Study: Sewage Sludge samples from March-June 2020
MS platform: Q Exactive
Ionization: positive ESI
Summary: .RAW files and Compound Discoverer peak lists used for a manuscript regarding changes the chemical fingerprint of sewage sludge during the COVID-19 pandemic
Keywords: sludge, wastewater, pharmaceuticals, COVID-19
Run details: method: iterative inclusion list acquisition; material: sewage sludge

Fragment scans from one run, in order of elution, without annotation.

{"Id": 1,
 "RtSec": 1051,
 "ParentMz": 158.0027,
 "mz": [97.008, 106.992, 125.002],
 "ab": [27, 14, 100]}

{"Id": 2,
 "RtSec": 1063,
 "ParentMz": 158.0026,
 "mz": [66.901, 97.008, 106.993, 125.003],
 "ab": [2, 29, 11, 100]}

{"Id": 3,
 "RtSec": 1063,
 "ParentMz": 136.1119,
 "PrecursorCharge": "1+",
 "mz": [91.054, 136.112],
 "ab": [8, 100]}

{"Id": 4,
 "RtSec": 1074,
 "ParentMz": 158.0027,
 "mz": [78.997, 97.008, 106.992, 125.002],
 "ab": [4, 34, 12, 100]}

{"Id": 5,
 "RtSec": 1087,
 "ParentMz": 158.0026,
 "mz": [53.938, 97.008, 106.992, 125.002],
 "ab": [3, 31, 17, 100]}

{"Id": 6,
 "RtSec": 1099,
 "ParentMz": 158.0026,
 "mz": [97.008, 106.992, 125.002, 151.129],
 "ab": [40, 15, 100, 4]}

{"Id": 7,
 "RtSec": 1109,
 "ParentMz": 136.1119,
 "mz": [91.055, 136.112],
 "ab": [15, 100]}

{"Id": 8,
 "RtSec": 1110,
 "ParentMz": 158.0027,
 "mz": [78.998, 94.064, 97.008, 106.992, 125.002],
 "ab": [3, 3, 37, 12, 100]}

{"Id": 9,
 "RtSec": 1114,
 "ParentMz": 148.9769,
 "mz": [58.007, 65.039, 68.061, 73.021, 121.029, 121.040],
 "ab": [19, 36, 21, 21, 100, 25]}

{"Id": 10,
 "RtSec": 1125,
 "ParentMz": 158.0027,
 "mz": [78.998, 97.008, 106.992, 125.002],
 "ab": [3, 42, 17, 100]}

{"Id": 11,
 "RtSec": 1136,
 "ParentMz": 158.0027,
 "mz": [82.947, 97.008, 106.992, 125.003, 147.964],
 "ab": [3, 36, 12, 100, 3]}

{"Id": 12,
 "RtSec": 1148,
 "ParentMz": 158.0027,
 "mz": [75.990, 92.011, 96.121, 97.008, 106.992, 125.002],
 "ab": [3, 4, 3, 30, 13, 100]}

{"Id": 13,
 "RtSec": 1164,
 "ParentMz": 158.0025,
 "mz": [56.935, 72.908, 97.008, 106.992, 125.002, 130.825, 138.919, 146.101],
 "ab": [3, 3, 28, 17, 100, 4, 4, 4]}

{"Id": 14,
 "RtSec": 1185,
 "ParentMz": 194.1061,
 "mz": [58.066, 135.044, 149.060, 149.957, 167.968, 188.924],
 "ab": [30, 100, 49, 18, 34, 49]}

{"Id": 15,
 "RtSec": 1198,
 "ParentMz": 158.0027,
 "mz": [97.008, 106.992, 122.985, 125.002, 149.942],
 "ab": [34, 16, 4, 100, 4]}

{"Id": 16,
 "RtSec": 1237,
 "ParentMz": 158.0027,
 "mz": [56.027, 97.008, 106.992, 125.002],
 "ab": [3, 28, 14, 100]}

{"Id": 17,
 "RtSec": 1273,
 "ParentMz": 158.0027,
 "mz": [78.998, 97.008, 106.992, 125.003],
 "ab": [3, 32, 17, 100]}

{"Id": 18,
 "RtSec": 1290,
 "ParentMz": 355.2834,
 "mz": [57.071, 107.049, 127.112, 147.044, 179.034, 193.049, 197.044, 235.095, 242.731, 266.933, 299.090, 324.106, 355.283],
 "ab": [6, 3, 2, 2, 100, 2, 40, 4, 2, 2, 21, 2, 5]}

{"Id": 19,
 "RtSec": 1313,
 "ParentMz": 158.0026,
 "mz": [97.008, 106.992, 112.100, 125.002],
 "ab": [31, 14, 4, 100]}

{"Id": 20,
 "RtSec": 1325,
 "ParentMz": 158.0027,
 "mz": [63.991, 78.998, 97.008, 106.992, 109.067, 125.002],
 "ab": [4, 3, 28, 15, 4, 100]}

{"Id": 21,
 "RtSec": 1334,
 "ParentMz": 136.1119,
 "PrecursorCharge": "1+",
 "mz": [91.055, 136.112],
 "ab": [11, 100]}

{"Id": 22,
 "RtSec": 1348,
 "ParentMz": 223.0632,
 "mz": [75.663, 75.720, 78.761, 102.608, 116.464, 170.225, 170.291, 223.063],
 "ab": [58, 39, 40, 35, 41, 44, 41, 100]}

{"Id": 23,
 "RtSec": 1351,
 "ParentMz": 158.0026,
 "mz": [54.077, 69.895, 95.888, 97.008, 104.988, 106.992, 125.002],
 "ab": [3, 3, 4, 31, 4, 17, 100]}

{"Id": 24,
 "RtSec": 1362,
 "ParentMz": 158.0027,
 "mz": [52.963, 57.071, 75.081, 78.994, 91.873, 92.013, 97.008, 106.992, 120.899, 125.002],
 "ab": [4, 4, 5, 4, 4, 5, 36, 15, 4, 100]}

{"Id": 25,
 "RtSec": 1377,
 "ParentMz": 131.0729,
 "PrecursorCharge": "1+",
 "mz": [60.077, 71.930, 88.005, 93.037, 96.010, 98.942, 106.015, 107.951, 120.066, 125.961, 131.073],
 "ab": [1, 6, 3, 2, 2, 3, 2, 5, 2, 15, 100]}

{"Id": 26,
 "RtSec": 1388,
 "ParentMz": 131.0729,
 "mz": [71.930, 87.005, 88.005, 89.941, 97.010, 107.951, 125.961, 131.073],
 "ab": [18, 7, 11, 5, 32, 18, 56, 100]}

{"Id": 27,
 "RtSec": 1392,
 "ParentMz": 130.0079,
 "mz": [57.071, 84.045, 87.005, 96.009, 97.008, 113.964, 120.024],
 "ab": [6, 20, 16, 16, 100, 6, 18]}

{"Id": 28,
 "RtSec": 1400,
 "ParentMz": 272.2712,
 "mz": [57.071, 72.081, 184.177, 201.055, 240.231, 241.235, 255.251],
 "ab": [3, 3, 3, 3, 9, 100, 13]}

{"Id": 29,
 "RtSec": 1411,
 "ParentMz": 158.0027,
 "mz": [54.991, 57.071, 97.008, 102.092, 106.992, 125.002, 143.012],
 "ab": [3, 21, 36, 61, 15, 100, 4]}

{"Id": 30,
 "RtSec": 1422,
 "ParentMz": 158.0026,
 "mz": [57.031, 57.071, 97.008, 102.092, 106.992, 125.003],
 "ab": [4, 23, 31, 54, 11, 100]}

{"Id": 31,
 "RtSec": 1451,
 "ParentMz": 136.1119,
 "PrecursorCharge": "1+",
 "mz": [91.055, 136.112],
 "ab": [11, 100]}

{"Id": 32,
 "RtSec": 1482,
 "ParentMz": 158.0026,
 "mz": [57.071, 89.990, 94.004, 97.008, 102.092, 106.992, 125.003],
 "ab": [12, 5, 4, 34, 37, 18, 100]}

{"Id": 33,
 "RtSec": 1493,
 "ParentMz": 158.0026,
 "mz": [57.071, 71.008, 92.011, 97.008, 102.092, 106.992, 125.003],
 "ab": [9, 4, 6, 37, 32, 16, 100]}

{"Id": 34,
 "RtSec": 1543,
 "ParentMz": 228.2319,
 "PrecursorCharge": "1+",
 "mz": [59.671, 70.893, 75.665, 146.566, 170.226, 170.285, 228.231],
 "ab": [5, 6, 11, 8, 8, 10, 100]}

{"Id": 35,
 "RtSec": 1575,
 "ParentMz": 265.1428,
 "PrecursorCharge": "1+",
 "mz": [54.893, 91.045, 153.017, 163.073, 167.033, 170.221, 191.070, 209.080, 265.143],
 "ab": [6, 6, 10, 7, 51, 9, 18, 100, 43]}

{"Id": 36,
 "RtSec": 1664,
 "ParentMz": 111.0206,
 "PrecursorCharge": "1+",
 "mz": [55.055, 69.071, 78.995, 87.004, 88.005, 97.010, 106.005, 106.015, 111.021],
 "ab": [17, 64, 18, 5, 40, 100, 5, 14, 33]}

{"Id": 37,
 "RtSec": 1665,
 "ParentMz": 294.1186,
 "mz": [52.965, 57.071, 71.086, 105.052, 135.988, 136.972, 138.894, 163.983, 181.993, 194.886],
 "ab": [5, 17, 13, 5, 100, 14, 5, 22, 95, 6]}

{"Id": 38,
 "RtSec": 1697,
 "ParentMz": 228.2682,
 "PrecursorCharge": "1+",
 "mz": [57.071, 68.921, 71.086, 85.102, 90.933, 213.090, 228.267],
 "ab": [32, 10, 23, 10, 10, 13, 100]}

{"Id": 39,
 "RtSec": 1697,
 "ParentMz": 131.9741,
 "mz": [62.930, 86.097, 88.005, 90.904, 97.010, 98.008, 99.004, 100.025, 106.015, 108.914, 118.035, 121.966, 122.019, 126.924],
 "ab": [27, 53, 30, 100, 67, 43, 18, 16, 13, 19, 8, 37, 23, 27]}

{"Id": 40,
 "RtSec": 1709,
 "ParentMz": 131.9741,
 "mz": [62.930, 86.097, 88.005, 89.002, 90.904, 97.010, 98.008, 99.004, 100.025, 106.015, 108.914, 121.966, 122.019, 126.925],
 "ab": [39, 38, 36, 12, 100, 79, 37, 16, 19, 20, 20, 35, 27, 29]}

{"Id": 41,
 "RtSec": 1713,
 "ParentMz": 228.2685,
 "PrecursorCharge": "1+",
 "mz": [57.071, 89.078, 228.268],
 "ab": [14, 6, 100]}

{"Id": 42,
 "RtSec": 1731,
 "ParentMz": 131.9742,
 "mz": [62.930, 86.097, 88.005, 89.003, 90.904, 97.010, 98.008, 99.004, 100.025, 106.015, 108.914, 121.966, 122.020, 126.924],
 "ab": [35, 47, 26, 9, 100, 66, 29, 10, 12, 16, 23, 31, 22, 28]}

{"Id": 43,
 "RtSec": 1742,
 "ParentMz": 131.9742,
 "mz": [62.930, 86.097, 88.005, 89.003, 90.904, 97.010, 98.008, 100.025, 106.015, 108.914, 115.965, 121.966, 122.019, 126.924],
 "ab": [41, 46, 36, 14, 100, 95, 37, 13, 14, 20, 15, 47, 25, 30]}

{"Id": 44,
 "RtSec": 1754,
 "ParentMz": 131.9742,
 "mz": [62.930, 86.097, 88.005, 90.904, 97.010, 98.008, 99.003, 100.024, 106.015, 108.914, 118.035, 121.966, 122.019, 126.924],
 "ab": [43, 50, 15, 100, 49, 21, 10, 11, 14, 19, 13, 45, 24, 28]}

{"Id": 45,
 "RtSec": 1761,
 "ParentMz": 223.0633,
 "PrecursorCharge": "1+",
 "mz": [72.005, 91.058, 94.919, 96.038, 149.023, 193.031, 207.032, 223.063],
 "ab": [14, 21, 21, 16, 19, 19, 23, 100]}

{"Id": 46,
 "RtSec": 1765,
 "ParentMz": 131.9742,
 "mz": [62.930, 86.097, 88.005, 89.003, 90.904, 97.010, 98.008, 106.015, 107.013, 108.914, 115.964, 121.966, 122.019, 126.924],
 "ab": [30, 35, 26, 18, 100, 79, 37, 13, 8, 22, 11, 28, 17, 28]}

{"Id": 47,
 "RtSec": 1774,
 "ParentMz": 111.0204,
 "mz": [55.055, 69.071, 69.935, 78.995, 78.999, 87.004, 88.005, 96.010, 97.010, 106.015, 111.021],
 "ab": [3, 4, 3, 12, 4, 7, 39, 8, 100, 22, 18]}

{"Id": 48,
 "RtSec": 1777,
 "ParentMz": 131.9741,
 "mz": [62.930, 86.097, 88.005, 89.002, 90.904, 97.010, 98.007, 100.025, 106.015, 108.914, 118.035, 121.966, 122.019, 126.924],
 "ab": [29, 40, 20, 11, 100, 38, 12, 14, 13, 18, 10, 34, 18, 26]}

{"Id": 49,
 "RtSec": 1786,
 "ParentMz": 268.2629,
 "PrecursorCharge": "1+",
 "mz": [71.086, 88.969, 92.010, 123.161, 151.021, 172.150, 179.050, 185.029, 243.066, 256.844, 263.093, 268.263],
 "ab": [7, 5, 7, 5, 7, 5, 7, 6, 12, 5, 36, 100]}

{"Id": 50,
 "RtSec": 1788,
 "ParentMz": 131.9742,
 "mz": [62.930, 86.097, 88.005, 89.003, 90.904, 97.010, 98.008, 100.025, 106.015, 107.013, 108.914, 121.966, 122.019, 126.925],
 "ab": [24, 35, 24, 9, 100, 69, 39, 10, 16, 11, 17, 27, 8, 21]}

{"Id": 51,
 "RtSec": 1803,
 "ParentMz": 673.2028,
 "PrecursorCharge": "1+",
 "mz": [89.060, 133.086, 153.925, 177.112, 202.793, 338.905, 371.714, 391.035, 409.049, 435.063, 479.088, 488.862, 673.203],
 "ab": [100, 33, 5, 11, 5, 5, 5, 83, 6, 28, 22, 6, 41]}

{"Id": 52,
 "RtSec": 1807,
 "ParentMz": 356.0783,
 "mz": [92.012, 139.051, 152.059, 161.064, 174.073, 179.034, 180.037, 197.044, 198.048, 207.054, 299.090, 300.094, 346.075, 356.078],
 "ab": [5, 7, 8, 8, 8, 100, 75, 51, 36, 10, 12, 41, 9, 76]}

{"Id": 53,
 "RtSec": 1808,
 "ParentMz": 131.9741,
 "mz": [62.930, 86.097, 88.005, 89.002, 90.904, 97.010, 98.008, 106.015, 108.914, 115.964, 118.035, 121.966, 122.019, 126.924],
 "ab": [34, 31, 18, 9, 100, 40, 21, 13, 25, 11, 9, 38, 13, 36]}

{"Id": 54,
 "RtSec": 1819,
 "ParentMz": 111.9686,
 "mz": [70.943, 88.953, 89.003, 97.010, 98.008, 106.963, 107.013, 111.969],
 "ab": [41, 47, 44, 12, 100, 37, 30, 7]}

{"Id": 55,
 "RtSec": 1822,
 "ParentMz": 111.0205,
 "mz": [69.071, 69.934, 78.995, 87.005, 88.005, 92.010, 96.010, 97.010, 106.015, 111.021],
 "ab": [4, 3, 8, 5, 46, 2, 3, 100, 24, 13]}

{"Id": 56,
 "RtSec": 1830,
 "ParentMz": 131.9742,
 "mz": [62.930, 86.097, 88.005, 89.002, 90.904, 97.010, 98.008, 106.015, 108.914, 115.964, 117.960, 121.966, 122.019, 126.924],
 "ab": [27, 27, 34, 16, 100, 89, 32, 17, 15, 13, 7, 29, 8, 26]}

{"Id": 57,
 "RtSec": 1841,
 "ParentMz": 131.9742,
 "mz": [62.930, 86.097, 88.005, 89.002, 90.904, 97.010, 98.008, 100.025, 106.015, 108.914, 115.964, 121.966, 122.019, 126.924],
 "ab": [27, 30, 29, 12, 100, 78, 27, 11, 16, 18, 13, 28, 9, 26]}

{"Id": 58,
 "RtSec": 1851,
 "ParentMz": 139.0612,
 "mz": [55.055, 55.908, 57.936, 69.045, 73.919, 93.071, 97.065, 98.962, 111.067, 112.051, 115.964, 116.972, 121.040, 139.061],
 "ab": [3, 2, 25, 39, 2, 4, 3, 3, 6, 3, 22, 100, 7, 54]}

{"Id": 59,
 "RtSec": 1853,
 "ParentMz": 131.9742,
 "mz": [62.930, 86.097, 88.005, 89.002, 90.904, 97.010, 98.007, 100.025, 106.015, 108.914, 115.964, 121.966, 122.019, 126.924],
 "ab": [23, 36, 34, 14, 100, 94, 29, 10, 19, 22, 12, 31, 10, 31]}

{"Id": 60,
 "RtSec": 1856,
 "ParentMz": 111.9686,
 "mz": [56.000, 67.050, 70.943, 88.953, 89.002, 92.012, 97.010, 98.008, 106.963, 107.001, 107.013, 111.969],
 "ab": [3, 4, 35, 39, 49, 6, 6, 100, 42, 5, 19, 12]}

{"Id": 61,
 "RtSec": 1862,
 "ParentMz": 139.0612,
 "mz": [57.936, 69.045, 81.070, 93.070, 98.962, 111.067, 112.051, 115.964, 116.972, 121.039, 121.051, 131.974, 133.974, 139.061],
 "ab": [23, 41, 3, 4, 3, 5, 3, 22, 100, 3, 4, 3, 3, 47]}

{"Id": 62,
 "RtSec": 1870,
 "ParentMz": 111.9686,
 "mz": [67.011, 70.943, 76.090, 88.005, 88.953, 89.002, 95.031, 97.010, 98.008, 106.963, 107.013, 111.969],
 "ab": [3, 24, 3, 4, 42, 43, 3, 8, 100, 35, 18, 7]}

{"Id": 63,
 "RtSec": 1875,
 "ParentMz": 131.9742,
 "mz": [62.930, 86.097, 88.005, 89.003, 90.904, 97.010, 98.008, 106.015, 107.013, 108.914, 115.964, 121.966, 122.019, 126.924],
 "ab": [35, 29, 33, 13, 86, 100, 39, 23, 13, 17, 11, 33, 10, 27]}

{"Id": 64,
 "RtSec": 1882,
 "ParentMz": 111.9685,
 "mz": [70.942, 79.997, 88.005, 88.948, 88.953, 89.002, 97.010, 98.008, 102.023, 106.963, 107.012, 111.969],
 "ab": [33, 5, 4, 6, 45, 49, 7, 100, 3, 42, 20, 8]}

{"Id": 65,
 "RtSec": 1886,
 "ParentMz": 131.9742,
 "mz": [62.930, 86.097, 88.005, 89.002, 90.904, 97.010, 98.008, 106.015, 107.013, 108.914, 115.964, 121.966, 122.020, 126.924],
 "ab": [44, 32, 41, 16, 100, 91, 56, 22, 14, 22, 11, 44, 10, 32]}

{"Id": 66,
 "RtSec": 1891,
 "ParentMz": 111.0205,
 "mz": [55.055, 69.071, 69.934, 78.995, 87.004, 88.005, 96.009, 97.010, 106.015, 111.021],
 "ab": [2, 3, 3, 7, 5, 43, 3, 100, 21, 11]}

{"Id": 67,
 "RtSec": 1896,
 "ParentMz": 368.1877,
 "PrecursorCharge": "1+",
 "mz": [72.886, 79.966, 130.848, 170.221, 227.204, 287.961, 295.176, 303.174, 305.121, 307.136, 309.151, 325.146, 327.161, 345.173],
 "ab": [4, 4, 5, 5, 5, 5, 4, 5, 8, 23, 48, 15, 100, 12]}

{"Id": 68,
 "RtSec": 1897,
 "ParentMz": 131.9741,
 "mz": [62.930, 86.097, 88.005, 89.002, 90.904, 97.010, 98.008, 106.015, 107.013, 108.914, 115.964, 121.966, 122.019, 126.924],
 "ab": [34, 39, 37, 17, 81, 100, 42, 24, 15, 16, 21, 44, 10, 20]}

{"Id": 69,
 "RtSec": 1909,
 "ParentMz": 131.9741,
 "mz": [62.930, 86.097, 88.005, 89.002, 90.904, 97.010, 98.008, 106.015, 107.013, 108.914, 115.964, 121.966, 122.019, 126.924],
 "ab": [30, 27, 30, 17, 74, 100, 42, 24, 12, 13, 14, 39, 8, 18]}

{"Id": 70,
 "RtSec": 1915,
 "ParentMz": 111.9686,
 "mz": [69.034, 70.943, 77.013, 79.997, 87.075, 88.005, 88.953, 89.002, 97.010, 98.008, 106.963, 107.013, 111.969],
 "ab": [2, 32, 2, 3, 2, 4, 40, 38, 8, 100, 32, 23, 5]}

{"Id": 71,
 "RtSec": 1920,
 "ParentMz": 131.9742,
 "mz": [62.930, 86.097, 88.005, 89.002, 90.904, 97.010, 98.008, 106.015, 107.013, 108.914, 115.964, 117.960, 121.966, 126.924],
 "ab": [22, 27, 34, 15, 75, 100, 43, 26, 12, 12, 12, 7, 29, 22]}

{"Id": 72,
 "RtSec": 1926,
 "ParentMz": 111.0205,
 "mz": [78.995, 79.000, 87.005, 88.005, 96.010, 97.010, 106.015, 111.021],
 "ab": [5, 3, 7, 37, 5, 100, 18, 8]}

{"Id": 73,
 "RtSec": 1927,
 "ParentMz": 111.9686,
 "mz": [70.942, 88.004, 88.953, 89.002, 97.010, 98.008, 106.963, 107.001, 107.013, 111.969],
 "ab": [29, 6, 44, 49, 9, 100, 34, 4, 21, 10]}

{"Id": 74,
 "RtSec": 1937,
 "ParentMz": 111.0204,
 "mz": [69.071, 78.995, 87.005, 88.005, 96.010, 97.010, 106.015, 111.021],
 "ab": [3, 5, 7, 43, 4, 100, 20, 6]}

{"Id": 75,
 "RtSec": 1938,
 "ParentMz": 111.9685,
 "mz": [70.943, 88.005, 88.953, 89.002, 97.010, 98.008, 106.963, 107.013, 111.969],
 "ab": [28, 5, 40, 44, 12, 100, 25, 24, 5]}

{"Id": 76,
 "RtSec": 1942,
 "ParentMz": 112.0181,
 "mz": [70.943, 79.997, 88.953, 89.002, 97.010, 98.008, 106.963, 107.013, 108.075],
 "ab": [27, 3, 40, 35, 12, 100, 30, 29, 2]}

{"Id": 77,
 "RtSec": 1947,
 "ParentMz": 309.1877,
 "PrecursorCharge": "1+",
 "mz": [97.011, 111.027, 164.012, 167.089, 309.188],
 "ab": [19, 18, 6, 100, 10]}

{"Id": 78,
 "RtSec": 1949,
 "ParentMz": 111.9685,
 "mz": [70.943, 88.005, 88.953, 89.002, 92.012, 97.010, 98.008, 104.056, 106.963, 107.013, 111.969],
 "ab": [31, 6, 40, 46, 2, 12, 100, 2, 27, 24, 8]}

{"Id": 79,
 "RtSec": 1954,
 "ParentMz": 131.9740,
 "mz": [62.930, 86.097, 88.005, 89.003, 90.904, 97.010, 98.008, 106.015, 107.013, 108.914, 115.964, 117.960, 121.966, 126.924],
 "ab": [24, 27, 34, 14, 81, 100, 42, 24, 12, 17, 14, 7, 29, 22]}

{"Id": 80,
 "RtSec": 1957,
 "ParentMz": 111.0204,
 "mz": [78.995, 87.004, 88.005, 96.010, 97.010, 106.015, 111.021],
 "ab": [5, 6, 40, 4, 100, 18, 6]}

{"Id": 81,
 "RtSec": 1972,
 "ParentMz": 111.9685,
 "mz": [70.942, 88.005, 88.953, 89.002, 97.010, 98.008, 106.963, 107.013, 111.968],
 "ab": [27, 6, 34, 40, 8, 100, 26, 24, 6]}

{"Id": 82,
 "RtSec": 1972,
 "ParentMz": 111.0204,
 "mz": [69.071, 69.934, 78.995, 87.005, 88.005, 96.010, 97.010, 106.015, 111.021],
 "ab": [3, 2, 4, 7, 42, 3, 100, 24, 6]}

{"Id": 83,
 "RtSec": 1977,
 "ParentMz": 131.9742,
 "mz": [62.930, 86.097, 88.005, 89.002, 90.904, 97.010, 98.008, 106.015, 107.013, 108.914, 115.964, 118.035, 121.966, 126.924],
 "ab": [34, 28, 44, 21, 85, 100, 47, 21, 12, 15, 16, 9, 37, 20]}

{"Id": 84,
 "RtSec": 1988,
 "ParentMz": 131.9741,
 "mz": [62.930, 86.097, 88.005, 89.002, 90.904, 97.010, 98.008, 106.015, 107.013, 108.914, 115.964, 117.960, 121.966, 126.924],
 "ab": [25, 28, 35, 11, 55, 100, 51, 30, 9, 9, 10, 7, 33, 17]}

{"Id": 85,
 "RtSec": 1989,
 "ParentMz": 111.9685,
 "mz": [70.942, 88.005, 88.953, 89.002, 92.009, 97.010, 98.008, 106.963, 107.013, 111.969],
 "ab": [25, 6, 36, 41, 2, 10, 100, 23, 23, 6]}

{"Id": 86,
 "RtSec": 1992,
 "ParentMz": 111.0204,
 "mz": [69.071, 69.934, 78.995, 79.000, 87.005, 88.005, 96.010, 97.010, 106.015, 111.021],
 "ab": [3, 2, 5, 2, 5, 48, 2, 100, 22, 6]}

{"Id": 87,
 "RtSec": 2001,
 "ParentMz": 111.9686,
 "mz": [70.943, 79.997, 88.004, 88.953, 89.002, 97.010, 98.008, 106.963, 107.013, 111.968],
 "ab": [30, 3, 4, 35, 44, 9, 100, 31, 27, 5]}

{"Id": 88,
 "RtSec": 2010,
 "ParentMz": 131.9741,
 "mz": [62.930, 86.097, 88.005, 89.002, 90.904, 97.010, 98.008, 100.025, 106.015, 107.013, 108.914, 115.964, 121.966, 126.925],
 "ab": [22, 29, 28, 15, 38, 100, 42, 7, 26, 17, 7, 15, 31, 11]}

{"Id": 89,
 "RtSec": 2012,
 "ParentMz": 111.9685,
 "mz": [59.931, 69.071, 70.074, 70.943, 79.060, 88.005, 88.953, 89.002, 97.010, 98.008, 104.952, 106.963, 107.013, 111.968],
 "ab": [3, 3, 4, 26, 2, 4, 28, 32, 7, 100, 2, 22, 24, 6]}

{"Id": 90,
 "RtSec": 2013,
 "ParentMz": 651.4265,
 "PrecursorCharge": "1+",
 "mz": [89.061, 135.861, 163.198, 225.246, 237.057, 255.068, 275.075, 331.133, 333.150, 335.166, 351.159, 353.177, 371.189, 372.897],
 "ab": [3, 3, 4, 4, 6, 10, 3, 6, 17, 100, 6, 84, 6, 3]}

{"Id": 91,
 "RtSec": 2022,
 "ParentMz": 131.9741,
 "mz": [62.930, 86.097, 88.005, 89.002, 90.904, 97.010, 98.008, 100.025, 106.015, 107.013, 108.914, 115.964, 121.966, 126.924],
 "ab": [32, 28, 29, 18, 61, 100, 46, 6, 32, 13, 11, 12, 32, 18]}
